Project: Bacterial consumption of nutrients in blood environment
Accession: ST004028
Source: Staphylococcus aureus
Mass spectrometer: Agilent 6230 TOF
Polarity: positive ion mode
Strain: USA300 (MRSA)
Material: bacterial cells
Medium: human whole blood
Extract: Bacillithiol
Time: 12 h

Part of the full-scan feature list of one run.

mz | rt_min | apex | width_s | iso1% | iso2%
824.310 | 1.54 | 2.3e4 | 11 | - | -
815.700 | 1.54 | 2.1e4 | 5 | - | -
202.114 | 1.54 | 2.0e4 | 16 | - | -
146.026 | 1.54 | 1.8e4 | 13 | - | -
574.127 | 1.54 | 1.7e4 | 4 | - | -
513.501 | 1.54 | 1.7e4 | 16 | - | -
250.079 | 1.54 | 1.7e4 | 7 | - | -
752.112 | 1.54 | 1.5e4 | 8 | - | -
210.109 | 1.54 | 1.5e4 | 10 | - | -
496.419 | 1.54 | 1.5e4 | 11 | - | -
226.177 | 1.54 | 1.2e4 | 5 | - | -
216.132 | 1.54 | 1.2e4 | 6 | - | -
176.040 | 1.56 | 4.5e4 | 14 | - | -
644.567 | 1.56 | 4.5e4 | 11 | 53 | -
214.256 | 1.56 | 3.5e4 | 19 | - | -
490.323 | 1.56 | 3.4e4 | 9 | 35 | -
148.062 | 1.56 | 2.8e4 | 5 | - | -
369.424 | 1.56 | 2.6e4 | 5 | - | -
195.155 | 1.56 | 2.5e4 | 4 | - | -
181.143 | 1.56 | 2.5e4 | 15 | - | -
228.032 | 1.56 | 2.5e4 | 5 | - | -
486.112 | 1.56 | 2.3e4 | 8 | - | -
144.173 | 1.56 | 1.9e4 | 30 | - | -
298.350 | 1.56 | 1.8e4 | 5 | - | -
506.480 | 1.56 | 1.7e4 | 24 | - | -
784.208 | 1.56 | 1.7e4 | 6 | - | -
430.382 | 1.56 | 1.7e4 | 5 | - | -
310.981 | 1.56 | 1.6e4 | 13 | - | -
445.085 | 1.56 | 1.3e4 | 5 | - | -
650.157 | 1.56 | 1.2e4 | 5 | - | -
884.272 | 1.56 | 1.1e4 | 5 | - | -
55.029 | 1.57 | 4.5e4 | 52 | - | -
452.378 | 1.57 | 4.5e4 | 5 | - | -
286.278 | 1.57 | 3.9e4 | 18 | - | -
412.050 | 1.57 | 3.7e4 | 16 | - | -
476.376 | 1.57 | 3.4e4 | 4 | - | -
474.360 | 1.57 | 3.1e4 | 5 | - | -
136.112 | 1.57 | 2.9e4 | 38 | - | -
190.055 | 1.57 | 2.8e4 | 11 | - | -
454.392 | 1.57 | 2.8e4 | 4 | - | -
712.157 | 1.57 | 2.3e4 | 6 | - | -
179.161 | 1.57 | 2.3e4 | 11 | - | -
413.049 | 1.57 | 2.1e4 | 7 | - | -
304.301 | 1.57 | 2.1e4 | 8 | - | -
308.133 | 1.57 | 2.0e4 | 17 | - | -
230.250 | 1.57 | 1.9e4 | 15 | - | -
312.365 | 1.57 | 1.8e4 | 13 | - | -
419.042 | 1.57 | 1.5e4 | 12 | - | -
475.106 | 1.57 | 1.5e4 | 20 | - | -
248.239 | 1.57 | 1.2e4 | 10 | - | -
280.266 | 1.57 | 1.2e4 | 22 | - | -
86.061 | 1.57 | 1.2e4 | 13 | - | -
235.207 | 1.57 | 1.2e4 | 12 | - | -
300.294 | 1.57 | 1.1e4 | 10 | - | -
206.189 | 1.57 | 1.1e4 | 6 | - | -
493.020 | 1.57 | 1.0e4 | 11 | - | -
202.219 | 1.59 | 4.8e4 | 14 | - | -
549.083 | 1.59 | 4.5e4 | 13 | 22 | 22
108.082 | 1.59 | 3.5e4 | 32 | - | -
354.988 | 1.59 | 3.0e4 | 14 | 32 | -
128.108 | 1.59 | 2.7e4 | 33 | - | -
158.096 | 1.59 | 2.5e4 | 9 | - | -
71.050 | 1.59 | 2.4e4 | 53 | - | -
314.308 | 1.59 | 2.4e4 | 19 | - | -
242.287 | 1.59 | 2.3e4 | 13 | - | -
280.147 | 1.59 | 2.2e4 | 11 | - | -
166.103 | 1.59 | 1.8e4 | 22 | - | -
497.309 | 1.59 | 1.5e4 | 18 | - | -
473.349 | 1.59 | 1.3e4 | 18 | - | -
115.050 | 1.59 | 1.1e4 | 4 | - | -
430.049 | 1.59 | 9.7e3 | 6 | - | -
358.984 | 1.61 | 4.9e4 | 13 | - | -
93.091 | 1.61 | 3.5e4 | 55 | - | -
360.982 | 1.61 | 2.9e4 | 13 | - | -
326.956 | 1.61 | 2.3e4 | 13 | - | -
144.112 | 1.61 | 2.3e4 | 5 | - | -
205.089 | 1.61 | 1.8e4 | 12 | - | -
91.075 | 1.61 | 1.6e4 | 32 | - | -
218.099 | 1.61 | 1.5e4 | 13 | - | -
398.334 | 1.61 | 1.2e4 | 8 | - | -
239.156 | 1.61 | 1.1e4 | 6 | - | -
263.237 | 1.61 | 1.1e4 | 10 | - | -
238.158 | 1.62 | 5.0e4 | 6 | - | -
131.962 | 1.62 | 4.9e4 | 11 | - | -
198.131 | 1.62 | 4.6e4 | 6 | - | -
187.042 | 1.62 | 4.2e4 | 11 | - | -
456.074 | 1.62 | 1.6e4 | 11 | - | -
92.071 | 1.62 | 1.5e4 | 6 | - | -
100.988 | 1.62 | 1.3e4 | 10 | - | -
151.123 | 1.62 | 1.3e4 | 8 | - | -
257.188 | 1.62 | 1.1e4 | 8 | - | -
279.214 | 1.62 | 1.1e4 | 13 | - | -
458.071 | 1.62 | 1.0e4 | 9 | - | -
474.840 | 1.62 | 8.1e3 | 4 | - | -
424.103 | 1.62 | 8.1e3 | 7 | - | -
236.120 | 1.64 | 3.7e4 | 7 | - | -
133.960 | 1.64 | 2.2e4 | 11 | - | -
201.114 | 1.64 | 1.9e4 | 6 | - | -
515.415 | 1.64 | 1.7e4 | 23 | - | -
575.416 | 1.64 | 1.2e4 | 17 | - | -
256.904 | 1.64 | 1.2e4 | 10 | - | -
400.011 | 1.64 | 7.8e3 | 7 | - | -
215.174 | 1.66 | 2.9e4 | 6 | - | -
218.157 | 1.66 | 2.3e4 | 11 | - | -
283.286 | 1.66 | 1.9e4 | 32 | - | -
206.141 | 1.66 | 1.5e4 | 12 | - | -
448.258 | 1.66 | 1.4e4 | 8 | - | -
186.010 | 1.66 | 1.1e4 | 6 | - | -
836.543 | 1.66 | 1.1e4 | 13 | - | -
355.227 | 1.66 | 9.2e3 | 7 | - | -
260.165 | 1.66 | 7.9e3 | 8 | - | -
812.543 | 1.67 | 3.3e4 | 16 | 50 | -
146.070 | 1.67 | 3.1e4 | 6 | - | -
144.117 | 1.67 | 2.5e4 | 8 | - | -
365.171 | 1.67 | 2.1e4 | 10 | - | -
216.196 | 1.67 | 1.9e4 | 15 | - | -
245.083 | 1.67 | 1.7e4 | 8 | - | -
531.391 | 1.67 | 1.7e4 | 34 | - | -
270.111 | 1.67 | 1.5e4 | 8 | - | -
237.152 | 1.67 | 1.4e4 | 14 | - | -
520.438 | 1.67 | 1.2e4 | 13 | - | -
399.309 | 1.69 | 2.7e4 | 10 | - | -
178.131 | 1.69 | 2.6e4 | 5 | - | -
137.108 | 1.69 | 1.4e4 | 6 | - | -
457.354 | 1.69 | 1.2e4 | 12 | - | -
470.109 | 1.69 | 9.9e3 | 20 | - | -
154.031 | 1.69 | 9.1e3 | 8 | - | -
488.365 | 1.69 | 9.0e3 | 6 | - | -
461.022 | 1.69 | 8.8e3 | 13 | - | -
413.327 | 1.69 | 8.2e3 | 5 | - | -
580.321 | 1.69 | 7.9e3 | 50 | - | -
148.099 | 1.71 | 4.9e4 | 8 | - | -
132.133 | 1.71 | 4.3e4 | 6 | - | -
516.248 | 1.71 | 3.7e4 | 5 | 45 | -
153.043 | 1.71 | 2.9e4 | 7 | - | -
589.472 | 1.71 | 2.3e4 | 13 | - | -
305.170 | 1.71 | 1.7e4 | 24 | - | -
532.398 | 1.71 | 1.7e4 | 27 | - | -
176.087 | 1.71 | 1.6e4 | 7 | - | -
788.525 | 1.71 | 1.3e4 | 14 | - | -
372.316 | 1.71 | 1.2e4 | 8 | - | -
479.009 | 1.71 | 1.1e4 | 10 | - | -
304.973 | 1.71 | 1.0e4 | 12 | - | -
517.371 | 1.71 | 9.7e3 | 20 | - | -
619.439 | 1.71 | 9.4e3 | 9 | - | -
468.111 | 1.72 | 3.6e4 | 27 | - | -
189.090 | 1.72 | 3.6e4 | 7 | - | -
219.103 | 1.72 | 3.2e4 | 13 | - | -
156.113 | 1.72 | 2.6e4 | 11 | - | -
1087.007 | 1.72 | 2.5e4 | 7 | 28 | -
322.188 | 1.72 | 1.5e4 | 21 | - | -
440.241 | 1.72 | 1.1e4 | 6 | - | -
506.478 | 1.72 | 1.0e4 | 9 | - | -
342.326 | 1.72 | 9.9e3 | 14 | - | -
319.244 | 1.72 | 9.4e3 | 12 | - | -
340.348 | 1.72 | 8.9e3 | 4 | - | -
816.699 | 1.72 | 8.8e3 | 12 | - | -
533.393 | 1.72 | 8.4e3 | 8 | - | -
288.999 | 1.72 | 8.4e3 | 6 | - | -
337.068 | 1.74 | 4.9e4 | 7 | - | -
537.538 | 1.74 | 4.7e4 | 24 | 39 | -
297.062 | 1.74 | 4.3e4 | 12 | - | -
210.066 | 1.74 | 4.0e4 | 7 | - | -
228.192 | 1.74 | 3.0e4 | 9 | - | -
204.091 | 1.74 | 1.4e4 | 12 | - | -
790.540 | 1.74 | 1.4e4 | 11 | 53 | -
462.218 | 1.74 | 1.3e4 | 13 | - | -
336.326 | 1.74 | 1.0e4 | 13 | - | -
353.990 | 1.74 | 1.0e4 | 12 | - | -
813.680 | 1.74 | 9.8e3 | 14 | - | -
299.063 | 1.74 | 9.6e3 | 10 | - | -
319.145 | 1.74 | 9.4e3 | 4 | - | -
774.543 | 1.74 | 9.0e3 | 12 | - | -
380.340 | 1.74 | 8.9e3 | 9 | - | -
764.523 | 1.76 | 4.3e4 | 10 | 51 | -
267.016 | 1.76 | 4.3e4 | 9 | - | -
378.196 | 1.76 | 4.3e4 | 4 | - | -
565.571 | 1.76 | 1.8e4 | 22 | 45 | -
776.556 | 1.76 | 1.5e4 | 19 | 50 | -
748.528 | 1.76 | 1.5e4 | 10 | 54 | -
379.191 | 1.76 | 1.5e4 | 12 | - | -
456.219 | 1.76 | 1.4e4 | 12 | - | -
231.109 | 1.76 | 1.2e4 | 6 | - | -
526.434 | 1.76 | 1.1e4 | 6 | - | -
364.993 | 1.76 | 1.1e4 | 6 | - | -
361.148 | 1.76 | 1.1e4 | 13 | - | -
313.060 | 1.76 | 9.4e3 | 7 | - | -
570.456 | 1.76 | 9.3e3 | 10 | - | -
750.542 | 1.77 | 4.3e4 | 13 | 51 | -
460.334 | 1.77 | 2.8e4 | 17 | 37 | -
538.339 | 1.77 | 1.9e4 | 12 | 36 | 39
458.379 | 1.77 | 1.6e4 | 31 | - | -
399.248 | 1.77 | 1.4e4 | 8 | - | -
378.331 | 1.77 | 9.6e3 | 8 | - | -
465.377 | 1.77 | 9.4e3 | 6 | - | -
407.338 | 1.77 | 8.6e3 | 7 | - | -
556.278 | 1.77 | 8.2e3 | 15 | - | -
392.289 | 1.77 | 8.0e3 | 22 | - | -
330.060 | 1.81 | 4.3e4 | 7 | - | -
614.135 | 1.81 | 2.3e4 | 23 | 32 | 72
